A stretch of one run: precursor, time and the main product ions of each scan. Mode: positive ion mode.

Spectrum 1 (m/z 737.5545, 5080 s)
184.094 7
245.176 8
263.215 100
475.299 17
601.540 14
611.268 7
613.671 12
663.549 22
719.589 15
720.654 12

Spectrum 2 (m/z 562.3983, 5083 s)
255.864 13
364.399 19
449.496 12
461.477 19
475.500 13
526.611 15
527.416 13
544.647 100
545.541 32
552.516 14

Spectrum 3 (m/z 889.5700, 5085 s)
283.044 46
505.232 40
607.627 29
628.552 28
629.608 100
758.667 99
788.654 23
804.546 20
871.435 21
872.805 24

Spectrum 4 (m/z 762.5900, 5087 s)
184.004 100
184.987 17
186.045 10
378.292 5
505.446 4
577.551 36
703.433 4
719.568 4
744.662 4

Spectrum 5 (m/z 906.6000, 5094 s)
283.006 36
287.064 35
287.750 33
577.538 49
579.612 38
605.641 89
606.683 48
607.628 100
821.667 80
889.913 34

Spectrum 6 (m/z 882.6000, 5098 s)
282.946 37
287.086 31
580.559 31
581.635 32
599.565 45
600.619 32
621.625 21
622.583 100
623.648 26
625.581 17

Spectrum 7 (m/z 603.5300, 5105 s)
247.253 26
263.214 22
265.226 100
266.174 11
267.220 10
319.299 18
321.240 28
341.262 58
529.560 16
585.596 10

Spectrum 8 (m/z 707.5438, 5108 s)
184.009 100
185.150 12
455.394 9
497.475 7
581.507 8
583.564 8
592.478 11
651.584 8
664.294 8
689.643 17

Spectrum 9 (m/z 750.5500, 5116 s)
361.339 16
364.262 100
365.243 8
387.336 42
390.263 72
392.265 26
609.503 22
707.571 5
732.602 37
733.614 5

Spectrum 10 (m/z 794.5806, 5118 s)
183.984 44
459.267 23
495.450 16
521.365 34
523.541 100
535.507 16
549.485 39
551.558 15
653.492 96
735.535 35

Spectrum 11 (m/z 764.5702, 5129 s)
184.111 15
378.463 10
493.604 11
507.533 6
521.446 14
577.549 6
578.461 8
623.577 100
705.745 8
746.686 10

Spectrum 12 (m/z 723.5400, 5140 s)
364.364 32
365.315 19
559.963 8
597.255 17
599.582 100
600.447 9
625.591 15
664.525 19
705.421 10
706.494 46

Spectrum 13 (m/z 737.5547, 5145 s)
184.028 21
263.261 100
301.281 11
613.606 13
663.559 15
664.422 9
675.601 10
695.535 15
719.678 25
720.839 12

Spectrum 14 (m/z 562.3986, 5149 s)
292.325 29
459.277 26
478.430 30
480.509 29
502.285 26
512.543 28
520.785 42
544.456 100
545.537 47
553.032 34

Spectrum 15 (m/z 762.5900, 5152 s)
184.006 100
185.101 21
186.089 10
577.527 39
745.662 3

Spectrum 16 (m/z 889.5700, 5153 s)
283.005 17
284.090 17
505.285 39
603.496 17
604.612 19
628.819 29
629.687 100
758.677 70
804.638 26
871.669 20

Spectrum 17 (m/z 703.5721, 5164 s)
183.998 100
364.272 16
365.299 6
463.280 4
685.529 24
686.219 5
695.016 10

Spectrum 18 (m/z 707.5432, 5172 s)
184.047 100
185.018 19
478.109 5
581.452 12
607.592 7
647.472 5
651.517 6
671.930 8
689.457 10
690.166 7

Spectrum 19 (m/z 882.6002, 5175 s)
287.000 19
580.549 56
581.642 32
599.608 31
600.566 38
609.635 34
621.597 28
622.548 100
623.618 21
797.666 17

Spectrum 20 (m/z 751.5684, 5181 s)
364.279 63
365.269 67
387.390 26
388.425 16
390.322 60
391.309 65
392.266 23
610.698 18
691.408 23
733.551 100

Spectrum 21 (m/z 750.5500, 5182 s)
359.241 7
361.238 13
364.244 100
365.260 4
387.328 48
390.265 72
392.233 28
609.531 13
707.655 6
732.556 49

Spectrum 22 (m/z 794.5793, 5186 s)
184.057 37
457.280 15
459.244 15
521.544 14
523.527 52
549.554 21
653.548 100
735.564 35
776.410 13
794.585 38

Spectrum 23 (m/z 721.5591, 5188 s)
184.082 73
185.077 11
469.187 12
592.478 9
595.464 100
596.420 22
597.547 19
606.433 73
661.558 34
704.315 42

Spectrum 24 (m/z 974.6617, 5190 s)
568.265 16
627.594 42
629.519 21
655.651 100
695.250 15
701.732 25
838.679 34
839.341 18
843.588 33
956.903 27

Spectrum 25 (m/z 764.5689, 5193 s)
184.112 16
378.234 9
435.040 9
493.485 21
579.615 15
623.563 100
641.452 10
721.574 10
722.516 8
747.621 14

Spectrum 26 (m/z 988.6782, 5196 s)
629.701 34
648.580 21
687.691 15
689.737 100
856.769 15
857.658 25
892.683 20
903.493 93
928.763 15
971.943 31

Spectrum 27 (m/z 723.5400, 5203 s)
249.263 13
364.358 22
577.622 11
597.420 11
599.602 100
625.599 15
664.565 20
681.396 8
705.638 10
706.534 47

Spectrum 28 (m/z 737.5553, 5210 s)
185.027 14
263.252 100
264.310 15
465.353 20
475.212 25
601.538 21
663.439 28
681.411 21
719.627 43
720.555 22

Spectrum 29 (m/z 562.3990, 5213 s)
256.137 13
391.373 13
450.336 14
492.683 15
502.799 16
514.587 14
527.310 34
544.546 100
545.371 44
547.493 13

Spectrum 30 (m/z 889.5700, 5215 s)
283.072 40
505.226 27
605.500 15
628.648 25
629.518 100
758.604 76
788.581 15
804.747 18
871.357 30
872.708 14

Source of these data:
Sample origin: Homo sapiens
Instrument: LTQ Orbitrap Velos
Preparation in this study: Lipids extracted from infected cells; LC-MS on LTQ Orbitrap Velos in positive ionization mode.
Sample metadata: material: cells; method: lipidomics, positive ionization, LTQ Orbitrap Velos; treatment: icSARS-CoV delta ORF6 mutant infection; time: 0 h post-infection; dose: MOI 5; strain: 2B4
Data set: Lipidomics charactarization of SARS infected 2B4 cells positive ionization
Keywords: proteomics
